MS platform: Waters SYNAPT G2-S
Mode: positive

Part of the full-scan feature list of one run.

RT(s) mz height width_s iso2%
14 214.916 5.9e2 31 -
23 331.825 2.1e2 16 -
26 251.902 6.5e2 20 -
31 204.950 2.8e2 16 -
31 238.934 2.4e2 23 -
34 143.959 3.4e2 20 -
34 309.864 2.5e2 23 -
46 185.961 1.9e3 25 -
51 142.948 1.8e3 13 -
51 283.019 1.0e3 13 -
54 258.980 1.8e3 15 -
54 279.093 9.7e2 36 -
59 132.988 1.6e3 20 -
59 131.931 1.6e3 15 -
59 135.004 1.5e3 12 -
59 133.928 9.6e2 17 -
59 148.934 7.5e2 24 -
59 133.032 4.1e2 17 -
59 253.930 2.6e2 20 -
63 110.976 2.0e3 36 -
63 173.012 1.9e3 17 -
63 193.930 1.7e3 32 -
63 223.938 1.7e3 17 -
63 226.963 1.7e3 17 -
63 335.977 1.5e3 17 -
63 219.017 1.4e3 20 -
63 263.956 1.3e3 17 -
63 199.962 1.1e3 28 -
63 299.932 1.0e3 20 -
63 161.962 1.0e3 15 -
63 432.011 1.0e3 23 -
63 233.983 1.0e3 33 -
63 115.956 8.7e2 20 -
63 100.991 8.7e2 15 -
63 174.993 8.2e2 25 -
63 195.931 7.0e2 15 -
63 100.022 6.5e2 17 -
63 114.967 6.4e2 12 -
63 276.067 6.2e2 25 -
63 225.933 5.8e2 15 -
63 321.914 5.7e2 17 -
63 187.127 5.1e2 48 -
63 179.948 5.0e2 28 -
63 155.974 2.6e2 40 -
63 197.960 2.5e2 40 -
66 269.567 1.9e3 15 -
66 145.966 1.7e3 28 -
66 182.082 1.5e3 20 -
66 326.056 1.4e3 20 -
66 131.951 1.3e3 32 -
66 361.002 1.3e3 12 -
66 242.563 1.3e3 20 -
66 409.084 1.2e3 20 -
66 179.049 1.2e3 28 -
66 242.983 1.2e3 25 -
66 153.912 1.0e3 45 -
66 231.044 1.0e3 20 -
66 101.977 9.8e2 25 -
66 538.124 9.4e2 20 -
66 155.951 9.4e2 20 -
66 330.996 9.3e2 12 -
66 194.938 8.1e2 48 -
66 341.934 7.8e2 20 -
66 243.044 7.4e2 25 -
66 219.967 7.1e2 15 -
66 227.935 5.2e2 23 -
66 290.057 4.9e2 20 -
66 651.105 4.8e2 20 -
66 414.268 4.8e2 48 -
66 381.084 4.6e2 48 -
66 368.094 4.6e2 48 -
66 261.986 4.4e2 28 -
66 118.921 4.3e2 23 -
66 117.935 4.0e2 15 -
66 177.034 4.0e2 25 -
66 197.927 4.0e2 23 -
66 175.920 3.7e2 28 -
66 270.065 3.6e2 25 -
66 133.931 3.0e2 60 -
66 152.904 2.9e2 48 -
71 267.058 1.7e3 28 -
71 123.056 1.7e3 16 -
71 251.939 8.9e2 21 -
71 231.012 6.8e2 25 -
71 129.971 6.5e2 35 -
71 425.991 5.4e2 15 -
71 173.523 4.1e2 15 -
71 258.898 4.1e2 25 -
71 172.975 3.5e2 23 -
74 309.940 4.9e2 16 -
74 183.946 3.3e2 25 -
74 111.962 2.7e2 28 -
74 245.064 2.7e2 28 -
74 186.993 2.5e2 20 -
74 271.909 1.9e2 44 -
79 267.933 2.0e3 16 -
79 138.970 1.2e3 21 -
79 254.958 1.0e3 20 -
79 169.906 6.1e2 56 -
79 205.934 5.9e2 20 -
79 127.956 5.6e2 21 -
79 141.972 4.9e2 20 -
79 159.982 4.8e2 28 -
79 176.066 4.7e2 13 -
79 239.052 2.8e2 25 -
79 261.898 2.7e2 44 -
79 295.930 2.7e2 21 -
79 179.065 2.7e2 40 -
83 157.967 1.6e3 25 -
83 175.976 1.6e3 15 -
83 261.028 1.4e3 13 -
83 203.972 7.2e2 28 -
83 113.977 6.4e2 20 -
83 143.951 6.0e2 16 -
83 306.003 5.7e2 16 -
83 365.110 4.4e2 28 -
83 173.092 4.2e2 20 -
83 113.940 4.0e2 64 -
83 100.933 3.4e2 16 -
83 185.928 2.8e2 44 -
87 149.019 1.5e3 23 -
87 217.987 1.1e3 16 -
87 253.954 6.9e2 31 -
87 240.978 6.9e2 20 -
87 143.002 6.7e2 28 -
87 197.902 6.1e2 44 -
87 189.007 5.6e2 23 -
87 124.992 4.1e2 32 -
87 127.087 3.1e2 15 -
87 222.964 3.0e2 28 -
87 133.912 2.7e2 41 -
87 168.926 2.6e2 44 -
87 182.935 2.1e2 33 -
87 221.163 2.1e2 36 -
91 215.973 4.3e2 28 -
91 185.042 4.2e2 15 -
91 137.046 3.2e2 16 -
91 149.928 2.8e2 33 -
91 177.922 1.7e2 31 -
94 152.057 1.8e3 20 -
94 153.065 1.0e3 23 -
94 269.910 9.0e2 28 -
94 149.023 7.4e2 36 -
94 150.915 5.9e2 51 -
94 307.858 4.4e2 25 -
94 191.931 4.2e2 44 -
94 183.922 3.8e2 43 -
94 179.991 3.7e2 48 -
94 174.939 3.6e2 20 -
94 226.912 2.4e2 23 -
94 185.884 2.4e2 36 -
94 262.857 2.3e2 25 -
94 225.912 1.5e2 16 -
99 159.067 9.5e2 20 -
99 223.907 6.9e2 41 -
99 381.079 6.6e2 61 -
99 193.917 4.3e2 36 -
99 251.903 4.2e2 53 -
99 266.915 4.2e2 28 -
99 255.879 4.0e2 44 -
99 263.903 3.9e2 12 -
99 241.884 3.3e2 49 -
99 227.937 3.1e2 28 -
99 116.975 3.1e2 48 -
102 290.086 1.3e3 13 -
102 179.918 8.5e2 36 -
102 247.885 8.1e2 23 -
102 149.907 6.1e2 60 -
102 222.959 5.7e2 44 -
102 287.919 4.6e2 28 -
102 275.879 3.9e2 31 -
102 159.958 3.7e2 44 -
102 137.964 3.0e2 53 -
102 197.910 2.8e2 44 -
102 213.888 2.6e2 36 -
102 196.885 2.2e2 44 -
107 126.972 1.4e3 70 -
107 227.884 5.4e2 48 -
107 196.912 4.4e2 43 -
107 188.938 4.3e2 60 -
107 246.896 3.9e2 25 -
107 166.959 3.0e2 31 -
107 144.982 2.6e2 36 -
107 138.963 2.5e2 36 -
107 140.995 2.4e2 28 -
111 194.118 1.3e3 45 -
115 227.079 1.6e3 15 -
115 143.038 1.4e3 15 -
119 169.019 6.4e2 15 -
127 117.071 8.4e2 20 -
131 359.130 1.2e3 17 -
131 114.092 1.0e3 17 -
131 301.075 4.8e2 102 -
136 683.356 7.1e2 33 -
136 138.990 4.8e2 130 -
139 782.770 1.4e3 16 -
139 621.317 1.3e3 17 -
139 195.100 8.5e2 24 -
144 259.115 1.0e3 17 -
148 171.100 1.7e3 20 -
